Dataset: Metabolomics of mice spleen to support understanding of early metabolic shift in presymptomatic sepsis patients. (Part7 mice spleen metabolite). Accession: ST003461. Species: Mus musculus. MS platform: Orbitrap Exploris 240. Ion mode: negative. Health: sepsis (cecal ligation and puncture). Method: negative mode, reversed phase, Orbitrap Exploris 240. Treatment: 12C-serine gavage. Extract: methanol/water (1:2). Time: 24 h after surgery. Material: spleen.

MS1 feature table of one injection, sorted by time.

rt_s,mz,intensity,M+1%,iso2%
272,221.843,7.4e4,-,-
272,207.837,7.2e4,-,-
272,287.136,5.2e4,-,-
272,423.247,5.1e4,-,-
273,429.247,1.4e5,-,-
273,344.031,9.9e4,-,-
273,334.003,7.0e4,-,-
273,369.979,5.4e4,-,-
273,345.039,5.2e4,-,-
273,296.956,3.3e5,-,-
273,313.959,2.2e5,-,-
273,108.020,2.0e5,-,-
273,248.925,1.7e5,-,-
273,152.023,1.4e5,-,-
273,286.141,1.2e5,13,-
273,286.928,1.1e5,-,-
273,250.922,1.1e5,-,-
273,276.899,1.0e5,-,-
273,337.960,9.9e4,-,-
273,303.930,9.4e4,-,-
273,279.954,6.2e4,-,-
273,150.018,5.7e4,-,-
273,278.896,5.6e4,-,-
274,414.284,1.9e5,-,-
274,239.903,1.8e5,-,-
275,288.120,1.8e5,-,-
275,230.115,1.1e5,-,-
275,358.071,5.7e4,-,-
275,502.216,3.7e5,-,-
275,362.051,9.3e4,-,-
275,345.214,8.0e4,-,-
275,357.997,6.8e4,-,-
276,111.020,3.9e5,-,-
276,359.031,3.3e5,-,-
276,383.990,2.7e5,-,-
276,302.045,2.7e5,17,-
276,116.929,2.0e5,-,-
276,110.025,1.9e5,-,-
276,162.982,1.7e5,-,-
276,407.052,1.6e5,27,-
276,488.917,1.5e5,-,-
276,331.060,1.5e5,-,-
276,153.031,1.4e5,-,-
276,244.059,1.2e5,-,-
276,331.036,1.1e5,-,-
276,386.241,1.1e5,-,-
276,152.035,9.7e4,-,-
276,528.116,7.8e4,-,-
276,203.074,7.5e4,-,-
276,333.094,7.5e4,-,-
276,344.988,6.6e4,-,-
276,495.118,6.2e4,-,-
276,140.035,5.6e4,-,-
276,201.071,5.2e4,-,-
277,540.043,4.3e5,23,-
277,134.865,2.8e5,-,-
277,576.020,2.2e5,-,-
277,405.901,1.2e5,-,-
277,332.958,9.2e4,-,-
277,385.990,8.3e4,-,-
277,410.974,7.5e4,-,-
277,490.918,6.4e4,-,-
277,578.018,6.0e4,-,-
277,110.976,5.9e4,-,-
277,390.933,5.9e4,-,-
277,132.868,3.3e5,-,-
277,347.110,3.3e5,-,-
277,275.089,3.0e5,-,-
277,359.109,1.6e5,-,-
277,403.904,1.2e5,-,-
277,136.863,1.1e5,-,-
277,129.019,8.9e4,-,-
277,115.040,7.4e4,-,-
277,371.921,6.4e4,-,-
277,437.968,5.6e4,-,-
277,365.932,5.0e4,-,-
277,375.961,4.9e4,-,-
278,103.040,4.4e5,-,-
278,329.220,1.3e5,-,-
278,364.003,1.2e5,-,-
278,353.975,7.0e4,-,-
278,217.083,6.5e4,-,-
279,330.061,3.3e5,-,-
279,276.102,3.9e5,10,-
279,344.031,1.7e5,-,-
279,345.039,1.2e5,-,-
279,334.003,9.2e4,-,-
279,406.093,8.1e4,-,-
279,436.093,6.5e4,-,-
279,369.979,6.5e4,-,-
280,259.094,3.8e5,-,-
280,757.915,2.4e5,72,-
280,302.136,1.4e5,-,-
280,274.141,1.1e5,-,-
280,286.888,1.1e5,-,-
280,260.940,9.8e4,-,-
280,250.911,9.0e4,-,-
280,162.023,9.0e4,-,-
280,288.885,8.2e4,-,-
280,296.917,7.0e4,-,-
280,371.241,6.8e4,-,-
281,403.068,4.0e5,-,-
281,207.931,3.9e5,-,-
281,393.040,2.8e5,-,-
281,383.011,1.8e5,-,-
281,372.139,1.5e5,-,-
281,385.008,1.2e5,-,-
281,358.071,1.1e5,-,-
281,395.036,9.7e4,-,-
281,902.434,9.0e4,-,-
281,315.167,1.2e5,-,-
281,332.146,1.0e5,-,-
281,596.295,9.7e4,-,-
282,102.949,3.8e5,-,-
282,263.071,3.5e5,-,-
282,419.990,3.2e5,-,-
282,245.060,3.2e5,-,-
282,464.988,2.1e5,-,-
282,444.930,1.4e5,-,-
282,454.959,1.4e5,-,-
282,404.205,1.1e5,-,-
282,528.352,9.3e4,-,-
282,415.145,7.3e4,-,-
283,247.962,1.4e5,-,-
283,237.934,1.2e5,-,-
283,816.436,9.1e4,82,-
283,227.905,5.3e4,-,-
283,201.088,3.6e5,-,-
283,161.046,3.4e5,-,-
283,213.124,1.4e5,-,-
283,850.947,1.3e5,96,-
283,304.152,1.2e5,-,-
283,249.934,6.4e4,-,-
283,170.941,5.9e4,-,-
283,331.163,5.8e4,-,-
284,408.202,3.0e5,19,32
284,486.219,2.1e5,-,-
284,418.231,1.7e5,-,-
284,435.221,1.6e5,-,-
284,261.109,1.4e5,-,-
284,340.199,1.0e5,-,-
284,217.083,9.8e4,-,-
284,417.032,7.0e4,-,-
285,345.128,2.5e5,-,-
285,331.060,2.3e5,-,-
285,321.031,2.1e5,-,-
285,437.089,2.0e5,19,-
285,330.052,1.8e5,-,-
285,475.205,1.6e5,-,-
285,235.120,1.6e5,-,-
285,320.023,1.5e5,-,-
285,372.225,1.3e5,-,-
285,392.092,1.3e5,21,25
285,333.060,1.2e5,-,-
285,303.123,1.2e5,-,-
285,337.980,1.2e5,-,-
285,348.008,1.1e5,-,-
285,347.104,1.1e5,-,-
285,427.060,1.0e5,-,-
285,359.994,8.8e4,-,-
285,257.131,7.4e4,-,-
285,316.152,6.9e4,-,-
285,364.033,6.8e4,-,-
285,379.006,6.5e4,-,-
285,335.056,5.5e4,-,-
285,127.870,1.8e5,-,-
286,603.338,1.1e5,-,-
286,157.872,1.1e5,-,-
286,185.845,9.4e4,-,-
286,238.858,8.7e4,-,-
286,497.177,8.7e4,-,-
286,346.056,8.1e4,-,-
286,240.855,6.4e4,-,-
287,125.873,3.5e5,-,-
287,126.881,2.1e5,-,-
287,170.871,1.8e5,-,-
287,128.878,1.5e5,-,-
287,183.848,1.2e5,-,-
287,349.868,8.3e4,-,-
287,465.787,7.0e4,-,-
287,494.790,5.6e4,-,-
287,453.786,5.1e4,-,-
287,153.913,5.0e4,-,-
287,301.131,3.6e5,23,-
287,375.918,1.8e5,9,61
287,251.053,1.7e5,-,-
287,339.941,1.5e5,-,-
287,274.141,1.3e5,16,-
287,349.970,1.1e5,-,-
287,511.793,8.4e4,25,-
287,341.938,5.7e4,-,-
288,346.162,8.6e4,-,-
288,318.167,6.6e4,-,-
288,420.974,5.9e4,-,-
288,542.802,5.3e4,-,-
289,288.120,1.6e5,-,-
289,240.099,9.9e4,-,-
289,461.909,7.0e4,-,-
289,886.465,2.6e5,79,-
289,244.130,1.7e5,11,-
289,373.209,1.3e5,-,-
289,286.189,1.1e5,-,-
289,248.887,8.1e4,-,-
289,345.178,7.3e4,-,-
289,149.887,5.8e4,-,-
289,193.877,5.7e4,-,-
290,227.894,3.2e5,-,-
290,217.866,3.2e5,-,-
290,127.870,2.7e5,-,-
290,205.840,1.3e5,-,-
290,221.843,1.1e5,-,-
290,248.903,6.1e4,-,-
290,303.913,5.5e4,-,-
290,163.847,5.1e4,-,-
290,133.907,5.1e4,-,-
290,209.834,5.1e4,-,-
290,238.875,5.0e4,-,-
290,91.912,4.9e4,-,-
291,382.173,2.4e5,21,-
291,207.837,1.5e5,-,-
291,257.819,5.2e4,-,-
291,402.113,5.2e4,-,-
291,219.863,5.1e4,-,-
291,277.086,4.0e5,12,-
291,231.099,3.9e5,-,-
291,414.247,1.1e5,-,-
291,628.270,9.7e4,-,-
291,199.072,8.7e4,-,-
291,408.026,7.2e4,-,-
292,258.146,1.4e5,-,-
292,561.152,5.5e4,-,-
292,431.014,5.0e4,-,-
293,730.365,2.8e5,44,11
293,343.198,1.6e5,-,-
293,393.040,7.2e4,-,-
293,429.016,5.7e4,-,-
293,125.873,4.3e5,-,-
293,137.899,2.7e5,-,-
293,601.248,2.4e5,-,-
293,229.874,2.4e5,-,-
293,197.902,1.8e5,-,-
293,219.845,1.6e5,-,-
293,302.172,1.2e5,-,-
293,172.868,1.2e5,-,-
293,329.183,9.4e4,-,-
293,315.168,9.3e4,-,-
293,257.914,9.0e4,-,-
293,189.858,8.2e4,-,-
293,231.871,8.2e4,-,-
293,258.916,7.0e4,-,-
293,199.899,7.0e4,-,-
293,153.900,6.7e4,-,-
293,197.890,6.2e4,-,-
293,223.902,6.2e4,-,-
293,255.822,5.4e4,-,-
293,92.920,5.4e4,-,-
293,161.850,5.1e4,-,-
294,307.856,1.2e5,-,-
294,138.907,8.8e4,-,-
294,766.401,8.1e4,-,-
294,123.902,7.7e4,-,-
294,197.808,6.6e4,-,-
295,637.343,1.7e5,-,-
295,357.226,1.4e5,-,-
295,823.444,1.1e5,-,-
295,800.441,1.1e5,103,-
295,288.157,7.9e4,-,-
295,351.932,3.6e5,-,-
295,315.204,2.3e5,-,-
295,353.929,2.3e5,-,-
295,358.047,2.1e5,-,-
295,348.018,1.5e5,-,-
295,568.139,7.7e4,-,-
295,343.036,7.6e4,-,-
295,383.995,5.8e4,-,-
295,350.014,5.8e4,-,-
296,466.279,2.8e5,-,-
296,290.063,1.4e5,-,-
296,815.428,1.2e5,71,-
296,487.234,9.1e4,-,-
296,409.257,8.9e4,-,-
296,111.020,5.9e4,-,-
297,396.026,4.1e5,15,-
297,357.251,4.1e5,-,-
297,385.997,3.4e5,-,-
297,518.248,2.6e5,-,-
297,643.318,2.4e5,31,-
297,375.969,2.2e5,-,-
297,516.268,2.2e5,-,-
297,694.315,1.7e5,-,-
297,359.157,1.6e5,-,-
297,377.966,1.4e5,-,-
297,387.994,1.0e5,-,-
297,351.029,7.8e4,-,-
297,365.097,6.4e4,-,-
297,726.252,5.9e4,-,-
297,445.234,5.1e4,-,-
297,125.873,3.1e5,-,-
297,239.903,2.2e5,-,-
297,420.225,1.2e5,-,-
297,211.918,1.1e5,-,-
297,236.929,7.0e4,-,-
297,167.928,6.4e4,-,-
298,695.421,2.9e5,64,-
298,136.910,2.4e5,-,-
298,336.859,2.3e5,-,-
298,180.900,2.0e5,-,-
298,718.424,1.4e5,76,-
298,326.830,1.0e5,-,-
298,182.897,7.1e4,-,-
298,227.905,5.5e4,-,-
298,416.194,5.2e4,-,-
299,723.932,1.6e5,87,-
299,746.935,7.8e4,80,-
299,366.215,7.8e4,-,-
299,382.011,4.3e5,-,-
299,371.981,2.6e5,-,-
299,258.146,2.2e5,-,-
299,337.012,2.0e5,-,-
299,361.953,1.9e5,-,-
299,326.984,1.7e5,-,-
299,363.950,1.2e5,-,-
299,251.053,1.1e5,-,-
299,373.978,8.4e4,-,-
299,288.157,7.7e4,-,-
299,372.139,5.3e4,-,-
300,289.104,4.5e5,-,-
300,325.989,3.8e5,33,72
300,502.174,2.8e5,-,-
300,334.081,2.4e5,-,-
300,338.015,2.2e5,-,-
300,300.042,1.7e5,-,-
300,291.021,1.5e5,-,-
300,301.050,1.4e5,-,-
300,374.012,1.2e5,-,-
300,419.009,1.1e5,-,-
300,409.988,1.0e5,-,-
300,434.085,9.5e4,-,-
300,317.093,9.4e4,-,-
300,290.013,8.8e4,-,-
300,524.284,8.0e4,-,-
300,328.994,7.5e4,-,-
300,344.052,7.3e4,-,-
300,342.053,5.6e4,-,-
301,261.109,4.6e5,15,-
301,244.130,2.2e5,-,-
301,386.113,1.0e5,-,-
301,290.136,9.8e4,-,-
301,375.102,7.2e4,-,-
301,358.123,5.4e4,-,-
301,324.168,4.4e5,18,-
301,439.195,4.3e5,22,-
301,245.096,1.2e5,-,-
301,315.204,5.7e4,-,-
302,385.257,1.7e5,-,-
302,345.214,9.0e4,-,-
302,359.055,8.5e4,-,-
302,358.046,7.6e4,-,-
302,348.018,6.8e4,26,-
303,135.032,1.6e5,-,-
303,326.057,1.6e5,-,-
303,588.254,1.4e5,-,-
303,113.989,1.4e5,-,-
303,205.035,9.7e4,-,-
303,203.082,7.8e4,-,-
303,408.002,7.6e4,-,-
303,469.206,7.1e4,-,-
303,396.189,6.0e4,-,-
303,387.225,5.4e4,-,-
303,413.004,4.4e5,12,22
303,411.996,4.0e5,-,-
303,237.092,3.6e5,-,-
303,571.131,2.6e5,-,-
303,589.074,2.5e5,31,-
303,557.137,2.0e5,-,-
303,335.061,1.8e5,-,-
303,588.066,1.6e5,-,-
303,649.148,1.6e5,-,-
303,635.080,1.4e5,30,-
303,366.999,1.1e5,-,-
303,383.043,8.4e4,-,-
303,431.064,6.9e4,-,-
303,397.031,5.7e4,-,-
303,624.043,5.4e4,-,-
303,657.061,5.3e4,-,-
304,391.938,4.2e5,17,61
304,360.071,1.0e5,-,-
304,512.929,7.3e4,-,-
304,427.915,7.1e4,-,-
304,429.912,5.2e4,-,-
305,401.967,2.3e5,31,28
305,343.210,8.3e4,-,-
305,414.945,5.0e4,-,-
305,625.161,3.9e5,32,-
305,400.257,9.9e4,-,-
305,386.154,8.9e4,-,-
305,943.979,6.3e4,-,-
306,332.194,1.5e5,-,-
306,357.251,1.2e5,-,-
306,415.231,7.7e4,22,-
